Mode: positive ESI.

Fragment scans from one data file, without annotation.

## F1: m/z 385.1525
42.0000 (rel. 37)
57.0000 (rel. 7)
65.0000 (rel. 8)
70.0000 (rel. 11)
76.0000 (rel. 9)
101.0000 (rel. 6)
114.0000 (rel. 7)
127.0000 (rel. 17)
139.0000 (rel. 22)
144.0000 (rel. 6)
154.0000 (rel. 9)
166.0000 (rel. 7)
171.0000 (rel. 10)
182.0000 (rel. 11)
194.0000 (rel. 8)
199.0000 (rel. 9)
211.0000 (rel. 16)
225.0000 (rel. 22)
240.0000 (rel. 34)
255.0000 (rel. 24)
265.0000 (rel. 7)
270.0000 (rel. 20)
284.0000 (rel. 29)
298.0000 (rel. 42)
313.0000 (rel. 15)
325.0000 (rel. 8)
342.0000 (rel. 100)
358.0000 (rel. 60)
